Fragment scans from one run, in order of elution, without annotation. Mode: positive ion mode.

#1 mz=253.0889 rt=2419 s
235.2286 (100)
193.0444 (49)
211.0117 (41)
195.0483 (21)
217.1645 (18)
177.0652 (13)
236.2399 (13)
125.1051 (11)
183.1188 (9)
175.0809 (8)
81.0369 (7)
165.0735 (6)
218.2598 (6)
196.0606 (6)
169.2095 (5)
221.1229 (4)
109.0065 (4)
178.1972 (4)

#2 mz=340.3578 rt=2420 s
286.3297 (100)
284.3441 (82)
296.3590 (40)
268.2931 (30)
285.2671 (22)
323.3363 (21)
322.3661 (16)
266.3019 (8)
267.2564 (8)
123.0418 (6)
163.1189 (5)
177.1423 (4)
83.1186 (4)
125.1207 (4)
210.1476 (4)
305.3243 (4)
138.0189 (3)
114.1436 (3)

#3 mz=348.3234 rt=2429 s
330.3260 (100)
263.1014 (51)
288.2401 (33)
306.3627 (29)
332.2657 (29)
230.1158 (24)
127.1408 (24)
170.1564 (23)
133.0246 (19)
320.3507 (16)
285.1817 (16)
211.0424 (15)
262.1425 (14)
234.2424 (13)
57.0865 (12)
263.8827 (11)
331.2058 (10)
210.0643 (10)

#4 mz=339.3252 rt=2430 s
339.3234 (100)
285.2787 (84)
95.0852 (33)
267.2681 (24)
109.1010 (24)
97.1009 (20)
123.1168 (17)
111.1167 (12)
137.1324 (8)
249.2579 (6)
151.1483 (4)
135.1169 (4)
265.2527 (4)
247.2422 (4)
149.1324 (3)
125.1322 (3)
121.1011 (3)
139.1117 (3)

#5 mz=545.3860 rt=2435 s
527.4695 (100)
485.4178 (41)
489.4515 (23)
528.2668 (21)
469.8258 (17)
510.5091 (16)
536.8739 (16)
483.4368 (14)
464.9763 (13)
364.4499 (12)
459.8311 (12)
487.7934 (12)
526.5643 (11)
486.8632 (11)
263.1530 (10)
474.8632 (9)
501.5031 (9)
503.6127 (9)

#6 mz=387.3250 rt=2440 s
201.0940 (100)
369.4545 (21)
243.2758 (16)
173.0997 (16)
219.1036 (14)
217.1693 (12)
370.2200 (5)
202.1359 (5)
275.3282 (4)
203.1877 (3)
205.0726 (3)

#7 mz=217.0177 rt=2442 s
173.0792 (100)
157.1679 (72)
155.0672 (30)
199.2012 (24)
171.1065 (22)
111.0348 (19)
95.0402 (17)
109.0753 (12)
161.1607 (11)
129.0419 (8)
106.9997 (6)
137.0623 (5)
112.0562 (4)
189.1823 (3)

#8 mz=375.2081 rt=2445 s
319.2073 (100)
357.3347 (33)
320.3125 (16)
135.1527 (6)
347.3391 (6)
333.3337 (5)
235.2643 (4)
290.9987 (4)
358.3055 (4)
263.2056 (3)
265.1533 (3)

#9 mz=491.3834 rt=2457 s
473.5081 (100)
433.4415 (62)
431.3706 (42)
474.4979 (23)
455.4930 (14)
419.4402 (13)
239.1432 (11)
235.1892 (11)
405.4032 (11)
401.3464 (11)
456.4320 (10)
484.9420 (10)
427.3972 (8)
449.3776 (8)
210.0990 (8)
407.2858 (7)
475.4864 (7)
403.4826 (7)

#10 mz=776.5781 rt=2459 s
184.0106 (100)
758.6624 (98)
591.6780 (10)
614.5872 (8)
577.7188 (6)
691.5150 (5)

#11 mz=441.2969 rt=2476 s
423.4001 (100)
424.3791 (49)
315.1356 (44)
357.3975 (22)
399.2967 (19)
405.4042 (17)
283.2314 (11)
383.4386 (10)
381.2013 (10)
337.3779 (9)
275.1637 (9)
309.2564 (8)
269.2436 (7)
395.4661 (7)
299.6704 (7)
187.1081 (6)
341.2703 (5)
287.1538 (5)

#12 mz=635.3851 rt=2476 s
457.2503 (100)
401.1874 (91)
579.3240 (35)
523.2611 (20)
345.1245 (17)
429.2189 (9)
635.3861 (9)
373.1576 (5)

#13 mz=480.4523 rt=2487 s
462.3379 (100)
463.4283 (50)
435.3588 (22)
422.3979 (20)
434.4087 (9)
398.3921 (7)
406.2904 (6)
452.4797 (6)
420.2651 (5)
339.3215 (5)
419.4626 (4)
445.4354 (3)
395.1835 (3)
392.4212 (3)
390.7072 (3)
421.2858 (3)
439.3173 (3)

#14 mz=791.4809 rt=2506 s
606.6581 (100)
463.2824 (86)
435.2464 (79)
436.2692 (15)
464.3192 (13)
773.6830 (11)
481.4196 (9)
605.6785 (8)
453.3099 (6)
650.6205 (6)

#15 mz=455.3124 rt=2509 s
455.3092 (100)
437.4044 (18)
315.1422 (11)
329.1138 (9)
438.3866 (3)
436.5175 (3)
413.4484 (3)
170.9705 (1)
419.3747 (1)
217.0918 (1)
423.3367 (1)
371.3094 (1)
366.8484 (1)
395.3388 (1)
397.3522 (1)
427.3493 (1)
446.0186 (1)
422.3477 (1)

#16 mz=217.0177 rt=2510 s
157.1542 (100)
199.1085 (98)
173.1037 (43)
189.0944 (17)
155.0627 (16)
200.1683 (8)
174.1319 (7)
190.9744 (6)
174.9650 (6)
158.1049 (5)

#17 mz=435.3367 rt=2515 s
417.4175 (100)
377.3945 (25)
291.2060 (21)
290.1735 (20)
142.0810 (20)
141.1227 (19)
276.1914 (18)
128.0902 (18)
127.0458 (17)
275.1662 (14)
322.9482 (13)
171.1167 (13)
294.2444 (12)
295.2068 (10)
309.2056 (10)
277.2024 (9)
399.2833 (8)
289.1736 (7)

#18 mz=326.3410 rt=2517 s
251.0575 (100)
308.3509 (86)
309.3068 (44)
266.2203 (29)
228.2346 (22)
85.0431 (18)
141.1233 (17)
183.1086 (15)
127.1147 (15)
175.0018 (15)
267.0326 (14)
291.1201 (13)
252.1273 (13)
242.1449 (12)
270.1904 (11)
102.1065 (11)
254.7970 (11)
116.1021 (11)

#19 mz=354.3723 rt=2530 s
103.0096 (100)
337.2985 (83)
175.1472 (41)
336.2947 (27)
322.3957 (25)
326.3637 (19)
267.0966 (13)
296.3390 (10)
318.3730 (9)
310.3287 (9)
285.2842 (9)
294.2509 (8)
109.0339 (8)
151.0358 (8)
277.2770 (7)
185.0939 (7)
204.2516 (7)
214.1366 (7)

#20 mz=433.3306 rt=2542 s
289.0426 (100)
275.0561 (85)
141.0242 (78)
127.0141 (70)
85.0382 (42)
293.1428 (22)
307.1504 (20)
99.0433 (19)
148.9063 (9)
415.4585 (4)

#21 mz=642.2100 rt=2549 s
371.0810 (100)
593.2108 (94)
355.1234 (40)
445.2390 (35)
624.6518 (25)
607.2875 (21)
557.2697 (17)
623.9462 (15)
592.2505 (14)
223.1180 (14)
582.5827 (8)
583.7615 (6)
207.0775 (5)
584.5828 (5)
237.0384 (4)
521.4473 (4)
501.6112 (4)
419.3416 (3)

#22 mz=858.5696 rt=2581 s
283.0189 (100)
184.0731 (44)
576.5051 (29)
262.2523 (27)
284.0216 (12)
516.4805 (6)
575.4979 (5)
250.2536 (5)
848.9841 (5)
329.7192 (4)
98.0976 (4)
239.8242 (4)
108.9502 (4)
108.8747 (4)
605.0146 (4)
155.8363 (4)
154.9332 (4)
284.9156 (3)

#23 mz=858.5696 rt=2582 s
283.0555 (100)
598.6683 (77)
516.5750 (73)
576.6028 (68)
534.6940 (51)
673.7681 (40)
696.6121 (39)
771.6644 (35)
799.6484 (35)
284.0244 (26)
183.9980 (24)
840.8480 (21)
597.6868 (21)
773.8455 (17)
800.7874 (14)
659.8098 (12)
575.6846 (9)
594.2526 (7)

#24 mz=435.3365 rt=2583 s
417.4106 (100)
276.1879 (43)
171.1403 (38)
291.2367 (36)
418.4685 (35)
290.2580 (35)
277.2742 (32)
142.0968 (31)
141.0586 (27)
127.1489 (27)
322.9763 (26)
377.4245 (24)
85.0376 (21)
128.0475 (19)
295.1730 (16)
154.1519 (15)
375.3869 (13)
275.2997 (12)

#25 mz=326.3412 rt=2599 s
308.3772 (100)
251.0193 (95)
309.2545 (43)
175.0271 (21)
318.3815 (18)
267.1244 (17)
283.3208 (16)
284.2112 (13)
137.0827 (12)
285.3546 (11)
268.2916 (10)
187.1199 (7)
200.0519 (7)
245.0733 (7)
138.0989 (6)
266.0598 (6)
186.0648 (6)
167.1294 (6)

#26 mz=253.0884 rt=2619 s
210.9687 (100)
193.0164 (76)
235.1653 (73)
195.0928 (58)
207.2209 (26)
217.2406 (20)
175.0577 (16)
151.0540 (14)
197.1759 (12)
171.2154 (9)
138.1061 (9)
137.1095 (8)
138.9051 (8)
146.9832 (6)
96.9638 (6)
217.9400 (6)
125.0401 (5)
169.0656 (5)

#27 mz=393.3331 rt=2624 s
375.3702 (100)
376.3382 (44)
339.3042 (23)
357.3984 (14)
347.4279 (10)
309.3849 (9)
183.2231 (8)
137.0773 (8)
151.0873 (8)
281.2150 (8)
291.3273 (7)
267.2290 (7)
333.3239 (6)
225.2098 (6)
253.2554 (6)
263.1813 (6)
295.3072 (5)
384.8939 (5)

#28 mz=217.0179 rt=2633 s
199.0499 (100)
157.0590 (71)
173.0693 (38)
155.0495 (36)
130.0696 (25)
120.9876 (19)
115.1182 (17)
133.1440 (13)
143.0818 (10)
202.1022 (9)
114.0042 (8)
119.1050 (6)
175.0994 (6)
83.0306 (5)
156.0298 (5)

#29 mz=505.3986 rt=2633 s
487.4537 (100)
443.3028 (84)
190.7686 (80)
240.7764 (73)
136.9819 (73)
380.0410 (73)
399.2646 (72)
479.2362 (71)
109.1019 (70)
196.1472 (66)
172.9054 (65)
199.1254 (64)
455.9053 (64)

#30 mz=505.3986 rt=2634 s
487.4918 (100)
469.5403 (25)
497.2061 (24)
445.4907 (13)
447.1185 (11)
421.4719 (11)
496.4085 (11)
449.4276 (9)
459.5362 (9)
461.3338 (8)
400.9832 (6)
374.4026 (6)
347.3781 (6)
387.4555 (6)
463.5295 (5)
289.3118 (5)
291.1726 (5)
424.2848 (4)

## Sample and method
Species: Homo sapiens
Acquired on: LTQ Orbitrap Velos
Preparation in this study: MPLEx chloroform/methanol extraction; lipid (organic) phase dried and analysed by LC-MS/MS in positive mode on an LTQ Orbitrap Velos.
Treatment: MERS-CoV delta16 mutant infection
Material: Calu-3 2B4 cells
Method: lipidomics, positive mode
Time: 18 hours
Title: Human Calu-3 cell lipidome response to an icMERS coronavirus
